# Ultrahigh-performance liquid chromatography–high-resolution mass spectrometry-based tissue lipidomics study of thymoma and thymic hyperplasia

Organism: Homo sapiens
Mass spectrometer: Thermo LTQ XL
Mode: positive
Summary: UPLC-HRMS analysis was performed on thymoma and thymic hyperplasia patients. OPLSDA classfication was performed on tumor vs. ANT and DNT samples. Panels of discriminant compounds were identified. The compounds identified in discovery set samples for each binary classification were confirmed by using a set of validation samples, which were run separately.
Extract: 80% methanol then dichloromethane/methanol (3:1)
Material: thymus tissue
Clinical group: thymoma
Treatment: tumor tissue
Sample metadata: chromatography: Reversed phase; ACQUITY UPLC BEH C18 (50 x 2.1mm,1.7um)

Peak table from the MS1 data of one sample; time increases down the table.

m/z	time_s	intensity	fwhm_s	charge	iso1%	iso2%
808.664	777	4.4e4	18	1	47	12
813.617	777	1.6e4	19	-	-	-
826.656	777	1.4e4	21	1	18	-
174.160	780	7.8e4	85	-	-	-
825.654	780	5.6e4	21	-	-	-
812.614	780	3.7e4	19	-	-	-
111.091	781	5.4e4	124	-	-	-
266.284	781	3.0e4	29	1	13	-
900.682	781	2.9e4	20	1	52	19
716.617	782	2.3e4	18	1	41	-
688.585	783	1.7e4	16	1	44	-
762.654	784	1.2e4	21	-	-	-
547.554	784	1.1e4	35	-	-	-
529.515	784	1.0e4	74	-	-	-
121.122	785	1.1e5	6	-	-	-
761.651	788	2.7e4	24	-	-	-
798.598	789	1.0e4	28	-	-	-
113.107	791	8.9e4	24	-	-	-
845.606	792	1.8e4	37	-	-	-
121.122	795	1.1e5	6	-	-	-
118.086	795	8.2e4	17	-	-	-
519.523	795	1.0e4	57	-	-	-
502.497	798	1.0e5	58	1	23	-
844.604	798	3.8e4	42	-	-	-
100.111	798	1.8e4	96	-	-	-
646.574	798	1.1e4	25	1	52	-
121.122	800	1.1e5	5	-	-	-
814.686	800	7.2e4	21	1	18	4
831.693	800	6.3e4	29	1	41	10
674.606	800	1.3e4	27	-	-	-
772.618	800	1.1e4	24	-	-	-
732.611	800	1.0e4	18	1	36	-
139.122	801	2.3e4	66	-	-	-
786.251	805	3.6e4	17	1	53	39
115.122	808	6.0e4	93	-	-	-
103.130	808	2.0e4	89	-	-	-
177.033	809	9.9e4	21	-	-	-
145.169	809	6.8e4	123	-	-	-
803.632	809	2.8e4	32	-	-	-
117.138	809	2.4e4	65	-	-	-
775.656	809	1.2e4	22	-	-	-
113.107	810	8.8e4	14	-	-	-
104.106	810	1.7e4	84	-	-	-
141.113	810	1.1e4	17	-	-	-
633.628	811	4.9e4	27	-	-	-
324.216	811	2.0e4	59	-	-	-
184.180	811	1.1e4	99	-	-	-
250.956	812	3.7e4	119	-	-	-
114.091	812	1.1e4	52	-	-	-
874.664	812	1.0e4	24	-	-	-
171.149	814	3.6e4	130	-	-	-
116.106	815	1.5e4	121	-	-	-
174.160	816	8.0e4	42	-	-	-
802.630	816	6.5e4	29	-	-	-
116.143	816	3.9e4	125	-	-	-
274.274	816	3.1e4	123	-	-	-
528.512	816	2.6e4	74	-	-	-
825.681	817	3.7e4	28	-	-	-
130.158	817	2.2e4	72	-	-	-
634.631	817	1.7e4	36	1	25	-
186.043	817	9.3e3	94	-	-	-
866.661	819	6.3e4	20	1	44	13
826.684	820	1.5e4	26	-	-	-
614.570	824	6.7e4	14	1	26	5
330.336	828	2.6e4	123	-	-	-
586.539	829	5.8e4	13	1	26	-
829.675	829	1.4e4	27	1	50	-
662.548	830	1.6e4	17	1	60	-
598.575	831	1.1e4	56	-	-	-
667.525	832	5.2e4	14	-	-	-
818.588	832	4.8e4	55	1	44	-
776.641	832	1.7e4	15	1	19	-
684.502	832	9.2e3	16	-	-	-
688.586	833	1.1e5	11	1	34	-
196.863	833	9.7e3	21	-	-	-
716.617	834	4.2e4	12	1	35	10
302.305	834	1.1e4	124	1	23	-
480.307	834	1.0e4	13	1	26	-
196.860	834	9.6e3	21	-	-	-
683.499	835	2.2e4	14	-	-	-
668.528	835	1.8e4	16	-	-	-
693.610	835	1.6e4	16	-	-	-
715.506	835	9.9e3	14	-	-	-
775.639	836	1.0e5	15	-	-	-
800.653	836	6.2e4	20	-	-	-
762.599	836	3.9e4	14	1	44	-
617.509	838	1.0e4	13	1	33	-
806.603	839	3.2e4	11	1	48	10
801.654	839	2.8e4	22	1	27	-
384.346	840	5.0e4	34	-	-	-
530.346	840	1.7e4	120	-	-	-
902.696	840	1.5e4	16	1	58	21
801.777	840	1.0e4	19	1	63	-
775.763	841	3.0e4	18	1	54	-
624.628	842	1.1e5	9	1	30	5
358.367	842	3.4e4	61	-	-	-
709.512	842	1.3e4	21	-	-	-
530.528	843	9.5e4	37	1	27	-
113.107	843	7.5e4	30	-	-	-
552.569	843	2.0e4	8	1	35	-
1151.811	843	1.0e4	9	1	70	22
799.601	843	9.6e3	15	-	-	-
780.589	844	9.9e4	9	1	37	4
1134.784	844	3.4e4	9	1	58	23
656.580	845	1.4e4	16	1	33	-
798.598	846	1.8e4	16	-	-	-
437.344	846	1.7e4	74	-	-	-
516.424	846	1.6e4	27	1	28	-
544.455	846	1.4e4	19	-	-	-
826.666	847	6.8e4	12	1	43	-
760.583	847	2.5e4	13	1	31	-
623.643	848	2.9e4	7	1	42	-
824.613	848	2.3e4	8	1	40	11
828.689	848	2.3e4	8	1	39	-
832.618	848	1.7e4	8	1	57	-
436.341	849	8.5e4	19	-	-	-
692.617	849	4.4e4	6	1	39	-
708.509	849	3.3e4	18	-	-	-
810.597	849	1.0e4	11	-	-	-
664.586	850	6.9e4	7	1	31	5
516.512	850	1.4e4	14	1	34	-
801.682	850	1.1e4	7	1	44	-
518.528	851	3.0e4	11	1	30	-
643.525	851	2.1e4	6	1	40	-
756.588	851	1.9e4	21	1	52	-
716.638	851	1.7e4	5	1	40	-
569.596	851	1.5e4	6	1	27	-
506.528	852	2.3e4	6	1	34	-
621.627	852	1.1e4	13	-	-	-
254.284	852	9.6e3	19	-	-	-
659.500	852	9.4e3	7	1	45	-
852.682	853	1.1e5	8	1	40	10
762.636	853	3.7e4	9	1	37	-
814.644	853	3.2e4	4	-	-	-
688.607	853	1.2e4	10	1	47	-
630.617	853	1.2e4	7	1	44	-
813.621	855	6.1e4	11	1	45	19
813.568	855	3.5e4	9	1	49	-
814.804	855	1.8e4	10	1	37	-
837.668	855	1.4e4	8	-	-	-
814.822	855	1.3e4	12	-	-	-
813.965	855	1.1e4	9	2	63	-
813.401	855	1.1e4	11	2	131	-
883.645	856	7.1e4	11	1	44	17
813.383	856	1.5e4	9	2	64	-
814.553	856	1.4e4	9	-	-	-
813.981	856	1.2e4	10	1	56	-
813.357	856	1.2e4	8	2	139	-
813.418	856	1.2e4	10	2	139	-
813.182	856	1.1e4	9	3	197	-
813.374	856	9.7e3	10	-	-	-
814.754	857	3.7e4	11	1	26	12
817.664	857	2.4e4	8	1	33	-
203.549	857	2.1e4	8	-	-	-
813.410	857	1.5e4	7	2	80	-
814.841	857	1.5e4	11	1	41	-
813.952	857	1.4e4	7	2	57	-
814.875	857	1.4e4	7	-	-	-
813.331	857	1.4e4	11	-	-	-
827.164	857	1.4e4	7	-	-	-
814.038	857	1.3e4	4	2	61	-
814.929	857	1.3e4	6	1	63	42
813.244	857	1.3e4	7	-	-	-
851.636	857	1.2e4	14	1	53	-
813.283	857	1.1e4	10	1	64	-
813.255	857	1.1e4	7	-	-	-
812.690	857	1.0e4	9	2	90	-
826.177	857	1.0e4	10	-	-	-
198.735	857	1.0e4	10	-	-	-
813.998	857	9.7e3	7	2	127	-
814.094	857	9.2e3	5	1	68	-
814.716	858	9.5e4	7	-	-	-
835.662	858	8.1e4	11	1	49	-
825.658	858	3.9e4	9	2	93	-
203.424	858	3.0e4	13	2	20	-
814.771	858	2.5e4	11	-	-	-
814.575	858	1.5e4	7	-	-	-
813.427	858	1.5e4	8	2	70	-
815.038	858	9.2e3	7	1	78	-
972.731	859	7.2e4	9	1	53	16
813.738	859	5.9e4	7	1	54	35
283.741	859	1.7e4	41	-	-	-
813.348	859	1.3e4	9	2	148	-
203.674	859	1.3e4	14	-	-	-
198.742	859	1.3e4	14	-	-	-
732.590	859	1.2e4	11	-	-	-
813.912	859	1.1e4	9	-	-	-
814.017	859	1.0e4	8	-	-	-
814.029	859	1.0e4	8	-	-	-
892.675	860	5.8e4	9	1	58	-
817.707	860	1.5e4	9	-	-	-
813.480	860	1.5e4	10	3	191	-
813.445	860	1.3e4	9	1	62	-
787.699	861	5.8e4	8	1	44	-
196.866	861	2.2e4	7	-	-	-
787.728	861	1.8e4	8	1	58	-
787.763	861	1.4e4	9	-	-	-
794.952	861	9.4e3	4	-	-	-
688.586	862	2.0e4	7	1	48	-
812.655	862	1.7e4	8	2	89	-
